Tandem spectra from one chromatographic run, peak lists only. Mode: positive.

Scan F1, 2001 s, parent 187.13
mz,intensity
187.1270,100
88.0225,72
181.0293,54
163.0188,48
83.0865,11
182.0323,10
164.0220,7
104.9930,6
142.0690,5
128.9544,2
105.0489,2

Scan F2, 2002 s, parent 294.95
mz,intensity
294.9531,100
184.0202,46
240.0831,21
250.9891,11
225.0427,10
128.9538,6
203.0939,5
202.8814,5
54.0830,4

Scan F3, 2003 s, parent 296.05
mz,intensity
184.0198,100
240.0828,50
250.9888,32
269.0352,28
88.0768,10
128.9537,7
65.9915,4

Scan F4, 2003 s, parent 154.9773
mz,intensity
149.9725,100
131.9619,70
154.9778,8
69.9620,7
58.0663,6
59.0741,5
109.1020,4

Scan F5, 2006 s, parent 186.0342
mz,intensity
163.0187,100
181.0293,97
88.0224,14
139.0187,4
186.0349,3
121.0084,3
83.0866,3
145.0084,2
164.0219,2

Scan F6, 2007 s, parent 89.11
mz,intensity
72.0818,100
72.0454,30
70.0662,23
73.0851,4
71.0694,3

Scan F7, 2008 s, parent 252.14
mz,intensity
241.9882,100
223.9775,43
104.1078,17
242.9915,11
98.9851,8
224.9794,4
59.0502,3
132.1024,3

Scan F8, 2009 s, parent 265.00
mz,intensity
241.9883,100
223.9778,44
256.0047,26
101.0604,3
59.9309,2
109.1178,2

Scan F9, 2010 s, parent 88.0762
mz,intensity
88.0766,100
70.0662,23
72.0818,19
72.0454,8

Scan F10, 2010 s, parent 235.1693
mz,intensity
235.1699,100
128.9541,22
179.1078,6
217.1079,5
57.0712,4
104.9929,2
218.1106,1
177.2003,1
139.8607,1
186.9192,1
71.0012,1
61.9854,1

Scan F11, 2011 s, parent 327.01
mz,intensity
98.9850,100
174.9928,55
251.0011,22
327.0082,3

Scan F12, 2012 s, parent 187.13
mz,intensity
187.1269,100
88.0225,69
163.0187,42
181.0293,41
164.0218,9
182.0329,9
83.0865,8
104.9929,5
128.9538,4
142.0693,2
105.0489,2
130.9391,2
139.0186,2

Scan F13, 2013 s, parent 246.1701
mz,intensity
229.1446,100
211.1333,64
129.0552,56
83.0865,55
147.0653,48
111.0449,35
141.0910,8
55.0553,8
101.0607,6
53.9977,5
66.0222,5
73.0568,4

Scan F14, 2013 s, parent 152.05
mz,intensity
152.0479,100
59.0741,15
58.0663,11
89.0605,2
62.9829,1
59.0502,1
111.0813,1
107.0862,1

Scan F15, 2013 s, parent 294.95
mz,intensity
294.9529,100
184.0197,50
250.9890,13
203.0922,12
269.0340,11
240.0836,10
128.9539,8
225.0432,8
157.0502,8
127.9606,7
272.0523,6
149.0960,6
78.8779,6
114.0157,5

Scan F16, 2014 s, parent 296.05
mz,intensity
184.0198,100
240.0821,55
250.9881,47
269.0363,23
88.0768,23
278.9182,11
221.9146,5
50.9751,5

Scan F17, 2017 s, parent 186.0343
mz,intensity
163.0188,100
181.0293,97
88.0225,16
139.0188,4
186.0349,4
121.0086,4
182.0333,3
164.0220,2
83.0864,2
104.9932,2

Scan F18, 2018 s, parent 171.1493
mz,intensity
171.1499,100
89.0719,45
72.0455,19
83.0865,5
55.0554,1

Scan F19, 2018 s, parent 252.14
mz,intensity
241.9884,100
223.9777,45
104.1079,17
242.9914,11
98.9852,10
224.9826,5
132.1026,4
59.0502,4

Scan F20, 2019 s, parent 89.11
mz,intensity
72.0818,100
72.0455,34
70.0662,25
73.0852,2

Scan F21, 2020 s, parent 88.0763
mz,intensity
88.0766,100
70.0662,24
72.0818,18
72.0455,8
71.0694,1

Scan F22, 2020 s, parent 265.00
mz,intensity
241.9885,100
223.9777,43
256.0035,40
177.0463,3
122.1503,3
73.0521,3
54.9255,2

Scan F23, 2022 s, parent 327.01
mz,intensity
98.9850,100
174.9928,57
251.0013,24
327.0078,2

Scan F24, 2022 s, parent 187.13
mz,intensity
187.1270,100
88.0225,78
163.0187,51
181.0295,45
182.0327,10
164.0215,9
83.0866,9
104.9931,5
142.0689,3
105.0489,3
128.9539,2
139.0188,2

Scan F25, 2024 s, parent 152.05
mz,intensity
152.0478,100
59.0741,14
58.0663,11
62.9827,2
89.0605,2
59.0503,1
93.0708,1
107.0865,1

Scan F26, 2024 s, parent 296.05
mz,intensity
184.0201,100
240.0828,52
250.9886,41
88.0767,21
269.0353,15
59.0499,6
212.8596,5
85.8762,5

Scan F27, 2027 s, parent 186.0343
mz,intensity
163.0188,100
181.0294,98
88.0226,21
186.0352,5
139.0186,4
182.0330,3
83.0864,3
145.0081,2
164.0222,2

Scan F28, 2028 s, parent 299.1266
mz,intensity
187.0018,100
130.9392,39
243.0643,15
153.0135,9
57.0711,6

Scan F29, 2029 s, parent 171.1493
mz,intensity
171.1499,100
89.0719,50
72.0454,21
83.0866,5
125.0965,1

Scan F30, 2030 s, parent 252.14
mz,intensity
241.9884,100
223.9777,46
104.1079,17
242.9910,11
98.9851,10
224.9813,5
132.1024,3
59.0502,3

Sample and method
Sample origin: Avena barbata
Instrument: Q Exactive
Study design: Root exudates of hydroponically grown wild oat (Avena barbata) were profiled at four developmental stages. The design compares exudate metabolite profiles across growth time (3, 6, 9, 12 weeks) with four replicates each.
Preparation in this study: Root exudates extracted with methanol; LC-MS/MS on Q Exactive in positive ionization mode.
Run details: method: positive mode, MS/MS, Q Exactive; extract: methanol; material: root exudate; time: 12 weeks; setting: hydroponic culture
Project: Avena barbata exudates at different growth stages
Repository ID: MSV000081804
